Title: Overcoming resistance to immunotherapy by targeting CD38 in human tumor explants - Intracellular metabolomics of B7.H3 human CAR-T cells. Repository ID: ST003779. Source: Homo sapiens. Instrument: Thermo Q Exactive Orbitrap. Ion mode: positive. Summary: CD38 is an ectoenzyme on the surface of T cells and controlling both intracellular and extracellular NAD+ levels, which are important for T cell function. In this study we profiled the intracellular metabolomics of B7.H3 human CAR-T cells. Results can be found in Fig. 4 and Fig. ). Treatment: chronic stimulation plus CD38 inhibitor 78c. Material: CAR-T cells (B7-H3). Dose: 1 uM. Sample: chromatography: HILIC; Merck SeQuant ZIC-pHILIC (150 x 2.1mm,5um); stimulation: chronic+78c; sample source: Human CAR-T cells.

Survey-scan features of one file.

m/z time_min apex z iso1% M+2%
155.034 4.83 4.0e6 1 7 -
454.135 4.83 3.6e6 1 22 4
166.087 4.89 4.0e7 1 9 1
176.114 4.90 1.1e8 1 0 -
129.105 4.90 6.2e7 - - -
120.081 4.90 2.8e7 1 9 -
175.111 4.90 8.2e6 - - -
230.114 4.90 5.8e6 1 10 -
128.102 4.90 4.7e6 - - -
250.092 4.94 3.7e6 - - -
83.061 4.98 3.9e6 - - -
157.061 5.02 1.3e7 1 7 -
129.066 5.06 2.8e6 1 6 -
187.108 5.08 2.3e7 1 9 3
112.087 5.08 6.1e6 - - -
137.083 5.08 3.3e6 - - -
140.107 5.08 3.3e6 - - -
122.072 5.08 2.5e6 - - -
140.082 5.08 2.4e6 - - -
171.077 5.08 2.4e6 1 9 -
231.098 5.10 7.0e7 1 10 1
173.092 5.10 5.7e6 - - -
294.155 5.10 3.1e6 1 13 -
148.061 5.18 4.8e7 1 5 -
120.066 5.18 9.4e6 - - -
111.081 5.20 4.5e6 1 9 4
140.107 5.22 6.9e6 1 10 -
158.118 5.24 4.3e7 1 9 -
137.046 5.25 3.0e7 1 5 -
185.093 5.25 1.6e7 1 10 -
159.028 5.25 2.7e6 1 6 -
202.072 5.27 1.3e7 1 10 -
137.071 5.33 7.3e6 1 8 -
173.093 5.35 1.3e8 1 8 -
155.082 5.35 6.6e6 1 8 -
86.097 5.45 1.0e7 - - -
130.159 5.45 7.1e6 1 8 -
112.087 5.47 1.4e7 - - -
73.076 5.47 1.0e7 - - -
98.071 5.47 8.7e6 - - -
140.082 5.47 7.3e6 - - -
137.083 5.47 6.9e6 - - -
101.071 5.47 6.8e6 - - -
154.098 5.47 4.9e6 - - -
97.076 5.47 4.7e6 - - -
151.098 5.47 4.4e6 - - -
110.072 5.47 4.2e6 - - -
122.072 5.47 3.9e6 - - -
83.061 5.47 3.8e6 - - -
136.087 5.47 3.4e6 - - -
113.071 5.47 3.0e6 - - -
155.093 5.47 3.0e6 - - -
170.093 5.47 2.8e6 - - -
126.066 5.47 2.8e6 - - -
128.082 5.47 2.8e6 - - -
179.093 5.47 2.8e6 - - -
117.066 5.47 2.7e6 - - -
167.093 5.47 2.7e6 - - -
193.109 5.47 2.7e6 - - -
152.082 5.47 2.6e6 - - -
156.077 5.47 2.5e6 - - -
181.109 5.47 2.5e6 - - -
163.098 5.47 2.5e6 - - -
111.056 5.47 2.4e6 1 7 -
126.103 5.47 2.4e6 - - -
139.098 5.47 2.4e6 - - -
127.087 5.47 2.3e6 - - -
168.114 5.47 2.2e6 - - -
169.109 5.47 2.2e6 - - -
132.102 5.54 5.7e7 1 7 -
139.119 5.54 5.3e7 - - -
86.097 5.54 1.2e7 1 6 -
92.110 5.54 8.6e6 - - -
138.116 5.54 2.3e6 - - -
230.114 5.58 5.1e6 1 10 -
144.102 5.62 3.0e6 - - -
215.067 5.72 2.9e6 1 9 -
204.123 5.74 9.9e7 1 10 1
144.102 5.80 4.9e6 - - -
162.076 5.86 7.9e6 - - -
98.072 5.87 5.6e6 - - -
112.087 5.87 5.6e6 - - -
73.076 5.87 5.1e6 - - -
101.071 5.87 3.9e6 - - -
140.082 5.87 3.4e6 - - -
137.083 5.87 3.3e6 - - -
97.076 5.87 2.3e6 - - -
110.072 5.87 2.2e6 - - -
83.061 5.89 3.9e6 - - -
160.134 5.91 3.2e6 - - -
139.119 5.97 5.0e7 1 1 1
86.097 5.97 1.5e7 1 5 -
118.087 5.99 1.4e8 1 6 -
92.110 5.99 1.1e7 - - -
217.082 5.99 2.3e6 1 10 -
137.046 6.05 3.0e7 - - -
148.061 6.05 9.4e6 - - -
269.088 6.05 5.1e6 1 13 -
291.070 6.05 4.7e6 - - -
133.072 6.09 4.0e6 1 6 -
